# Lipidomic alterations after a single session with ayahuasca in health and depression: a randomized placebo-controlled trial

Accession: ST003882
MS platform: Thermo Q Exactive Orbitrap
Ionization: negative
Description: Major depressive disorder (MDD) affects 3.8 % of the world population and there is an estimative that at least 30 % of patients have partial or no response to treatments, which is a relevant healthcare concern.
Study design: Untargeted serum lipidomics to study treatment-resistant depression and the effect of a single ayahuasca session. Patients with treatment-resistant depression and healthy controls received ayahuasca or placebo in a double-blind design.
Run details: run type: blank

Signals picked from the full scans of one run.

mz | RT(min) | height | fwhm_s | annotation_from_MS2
178.963 | 0.76 | 1.5e6 | 6 |
698.959 | 0.76 | 1.4e6 | 4 |
577.869 | 0.76 | 1.0e6 | 3 |
210.922 | 0.76 | 5.1e5 | 5 |
607.897 | 0.76 | 4.6e5 | 3 |
223.985 | 0.77 | 3.6e6 | 5 |
282.948 | 0.77 | 9.1e5 | 6 |
145.051 | 0.77 | 5.4e5 | 9 |
279.789 | 0.79 | 6.4e5 | 4 |
185.082 | 0.82 | 4.8e5 | 6 |
245.139 | 0.83 | 1.9e6 | 4 |
305.023 | 0.85 | 2.0e6 | 34 |
531.329 | 0.87 | 1.6e6 | 5 |
119.947 | 0.87 | 1.1e6 | 62 |
142.020 | 0.92 | 3.1e6 | 34 |
127.001 | 0.92 | 2.4e6 | 15 |
473.276 | 0.92 | 8.7e5 | 4 |
387.026 | 0.92 | 7.1e5 | 28 |
242.176 | 0.92 | 6.3e5 | 5 | C13H24NO3-
759.465 | 0.92 | 5.7e5 | 4 |
221.155 | 0.92 | 5.0e5 | 4 |
293.176 | 0.93 | 1.1e7 | 4 |
239.129 | 0.93 | 1.0e6 | 4 | C13H19O4-
375.179 | 0.93 | 9.5e5 | 4 |
236.105 | 0.93 | 7.2e5 | 5 |
141.053 | 0.93 | 4.7e5 | 46 |
265.148 | 0.94 | 8.3e5 | 5 |
215.033 | 0.94 | 5.2e5 | 4 |
314.928 | 0.97 | 1.3e6 | 184 |
374.895 | 0.97 | 7.4e5 | 179 |
277.181 | 0.97 | 6.4e5 | 6 |
297.153 | 0.98 | 7.7e5 | 7 |
181.072 | 0.99 | 6.1e5 | 4 |
127.001 | 1.02 | 1.9e6 | 26 |
151.040 | 1.03 | 8.2e5 | 7 |
435.203 | 1.04 | 3.6e7 | 5 | C23H31O8-
411.158 | 1.04 | 1.1e7 | 4 |
438.177 | 1.04 | 7.3e6 | 4 |
421.187 | 1.04 | 1.4e6 | 5 |
375.181 | 1.04 | 8.8e5 | 6 |
277.108 | 1.06 | 5.2e5 | 4 |
477.213 | 1.08 | 6.3e6 | 6 |
463.303 | 1.08 | 6.1e5 | 5 |
480.187 | 1.08 | 5.4e5 | 5 |
311.169 | 1.09 | 2.3e6 | 7 |
453.169 | 1.09 | 9.1e5 | 10 |
793.381 | 1.13 | 2.0e6 | 5 |
796.356 | 1.13 | 9.2e5 | 5 |
769.336 | 1.13 | 5.5e5 | 5 |
519.223 | 1.15 | 7.4e5 | 5 |
345.203 | 1.20 | 1.2e6 | 5 |
219.106 | 1.20 | 1.1e6 | 5 |
325.184 | 1.23 | 2.3e6 | 7 | C18H29O3S-
445.187 | 1.25 | 1.0e6 | 5 |
719.344 | 1.28 | 1.3e6 | 6 |
722.319 | 1.28 | 8.5e5 | 5 |
142.020 | 1.33 | 2.3e6 | 4 |
142.020 | 1.38 | 2.3e6 | 4 |
339.200 | 1.38 | 1.5e6 | 9 |
156.991 | 1.41 | 4.5e6 | 21 |
473.218 | 1.41 | 2.0e6 | 5 |
397.205 | 1.49 | 5.1e5 | 5 |
142.020 | 1.50 | 2.2e6 | 18 |
573.340 | 1.51 | 3.5e6 | 5 |
448.175 | 1.55 | 1.1e7 | 5 |
445.200 | 1.55 | 7.3e6 | 5 |
421.155 | 1.55 | 6.3e6 | 5 |
469.140 | 1.55 | 1.0e6 | 5 |
431.184 | 1.55 | 4.6e5 | 5 |
233.103 | 1.59 | 1.3e6 | 5 |
293.125 | 1.59 | 5.3e5 | 4 |
125.043 | 1.72 | 6.8e5 | 5 |
130.992 | 1.73 | 6.6e5 | 6 |
391.908 | 1.81 | 5.2e5 | 27 |
295.119 | 1.88 | 5.5e5 | 4 |
254.961 | 1.90 | 2.0e6 | 122 |
141.017 | 1.91 | 9.6e7 | 10 |
223.020 | 1.91 | 6.0e6 | 7 |
305.023 | 1.91 | 4.8e6 | 5 |
127.001 | 1.91 | 2.9e6 | 13 |
387.026 | 1.91 | 1.7e6 | 5 |
396.931 | 1.91 | 6.4e5 | 18 |
336.964 | 1.91 | 6.0e5 | 9 |
116.973 | 1.91 | 5.2e5 | 87 |
146.966 | 1.93 | 2.2e7 | 277 |
119.947 | 1.93 | 1.2e6 | 55 |
801.476 | 2.10 | 8.1e5 | 6 |
127.001 | 2.36 | 1.4e6 | 32 |
142.020 | 2.44 | 1.9e6 | 13 |
142.020 | 2.52 | 1.8e6 | 5 |
142.020 | 2.59 | 1.7e6 | 6 |
119.947 | 2.76 | 9.7e5 | 12 |
205.160 | 2.77 | 1.1e6 | 5 |
127.001 | 2.87 | 1.2e6 | 3 |
142.020 | 2.90 | 1.7e6 | 4 |
142.020 | 2.93 | 1.7e6 | 10 |
310.902 | 2.94 | 1.8e6 | 174 |
119.947 | 2.96 | 1.0e6 | 150 |
370.869 | 2.98 | 8.2e5 | 84 |
292.892 | 2.99 | 1.7e6 | 161 |
361.187 | 3.16 | 1.4e7 | 6 |
301.166 | 3.16 | 1.3e7 | 6 |
337.143 | 3.16 | 8.2e5 | 5 |
347.172 | 3.16 | 7.2e5 | 6 |
355.978 | 3.22 | 4.5e5 | 199 |
209.969 | 3.24 | 4.9e5 | 197 |
167.932 | 3.25 | 3.3e6 | 276 |
456.996 | 3.27 | 9.5e5 | 34 |
201.026 | 3.39 | 2.7e7 | 24 |
218.006 | 3.39 | 4.7e6 | 75 |
374.992 | 3.39 | 3.3e6 | 32 |
359.015 | 3.39 | 2.7e6 | 16 |
283.029 | 3.39 | 2.6e6 | 24 |
208.935 | 3.39 | 2.1e6 | 207 |
237.993 | 3.39 | 5.1e5 | 26 |
300.010 | 3.39 | 5.1e5 | 253 |
217.014 | 3.39 | 5.0e5 | 59 |
254.949 | 3.40 | 2.0e6 | 26 |
220.996 | 3.40 | 1.5e6 | 60 |
187.010 | 3.40 | 1.1e6 | 23 |
238.990 | 3.40 | 6.4e5 | 21 |
270.926 | 3.40 | 6.3e5 | 59 |
236.992 | 3.41 | 3.8e6 | 24 |
235.954 | 3.42 | 1.2e6 | 205 |
288.909 | 3.42 | 9.6e5 | 204 |
364.889 | 3.42 | 6.5e5 | 181 |
210.932 | 3.44 | 8.4e5 | 207 |
216.992 | 3.45 | 5.5e5 | 65 |
219.007 | 3.46 | 8.2e5 | 75 |
218.999 | 3.47 | 5.0e5 | 33 |
313.931 | 3.54 | 2.7e6 | 184 |
391.908 | 3.60 | 9.3e5 | 138 |
286.912 | 3.66 | 2.2e6 | 205 |
361.260 | 3.83 | 2.8e6 | 7 | C19H37O6-
256.236 | 4.04 | 1.5e6 | 11 |
250.982 | 4.33 | 4.9e5 | 26 |
380.033 | 4.34 | 5.7e5 | 10 |
169.929 | 4.82 | 1.1e6 | 277 |
279.918 | 4.82 | 5.6e5 | 3 |
375.185 | 5.19 | 7.3e5 | 6 |
546.259 | 5.21 | 7.7e5 | 69 |
389.291 | 5.23 | 1.6e7 | 6 |
695.312 | 5.23 | 1.5e6 | 6 |
365.246 | 5.23 | 1.3e6 | 5 |
390.312 | 5.26 | 4.9e5 | 51 |
389.309 | 5.34 | 1.9e6 | 56 |
444.262 | 5.44 | 1.1e6 | 9 |
389.090 | 5.44 | 8.0e5 | 5 |
297.153 | 5.44 | 6.7e5 | 8 |
293.176 | 5.44 | 5.6e5 | 9 |
132.868 | 5.44 | 5.3e5 | 13 |
591.280 | 5.44 | 5.1e5 | 9 |
389.291 | 5.45 | 3.8e8 | 6 |
365.247 | 5.45 | 3.4e7 | 6 |
441.263 | 5.45 | 1.1e7 | 9 |
375.276 | 5.45 | 9.1e6 | 6 |
451.292 | 5.45 | 2.6e6 | 9 |
317.037 | 5.45 | 1.9e6 | 6 |
325.185 | 5.45 | 1.6e6 | 9 |
537.347 | 5.45 | 1.2e6 | 7 |
389.497 | 5.45 | 7.6e5 | 6 |
615.324 | 5.45 | 6.9e5 | 6 |
389.079 | 5.45 | 5.4e5 | 6 |
585.510 | 5.45 | 5.2e5 | 5 |
377.058 | 5.46 | 9.2e5 | 6 |
124.991 | 5.47 | 2.4e6 | 9 |
311.169 | 5.47 | 1.7e6 | 9 |
353.014 | 5.47 | 9.6e5 | 10 |
339.200 | 5.47 | 8.8e5 | 9 |
390.315 | 5.47 | 5.2e5 | 8 |
443.260 | 5.49 | 4.0e6 | 9 |
442.266 | 5.49 | 3.0e6 | 9 |
380.033 | 5.51 | 7.8e5 | 10 |
618.299 | 5.51 | 5.0e5 | 9 |
112.986 | 5.52 | 1.3e6 | 32 |
519.279 | 5.52 | 1.0e6 | 6 |
540.322 | 5.52 | 5.5e5 | 8 |
313.931 | 5.83 | 1.5e6 | 115 |
365.267 | 5.88 | 6.0e5 | 7 |
283.264 | 5.89 | 1.7e7 | 8 |
143.108 | 5.89 | 1.4e6 | 236 | C8H15O2-
379.252 | 5.89 | 6.2e5 | 7 |
286.912 | 6.12 | 1.5e6 | 119 |
112.986 | 6.12 | 9.3e5 | 51 |
235.954 | 6.31 | 8.8e5 | 118 |
403.307 | 6.33 | 9.0e5 | 7 |
167.932 | 6.56 | 3.2e6 | 113 |
169.929 | 6.58 | 1.0e6 | 113 |
279.918 | 6.71 | 5.6e5 | 4 |
112.986 | 6.72 | 8.6e5 | 7 |
119.947 | 7.01 | 9.6e5 | 116 |
417.322 | 7.10 | 8.5e6 | 7 | C23H45O6-
393.278 | 7.10 | 8.9e5 | 7 |
146.966 | 7.25 | 1.8e7 | 115 |
112.986 | 7.41 | 1.2e6 | 38 |
443.260 | 7.45 | 5.7e6 | 10 |
124.991 | 7.45 | 2.0e6 | 10 |
353.014 | 7.45 | 1.1e6 | 10 |
420.297 | 7.46 | 1.1e6 | 7 |
279.918 | 7.46 | 4.6e5 | 5 |
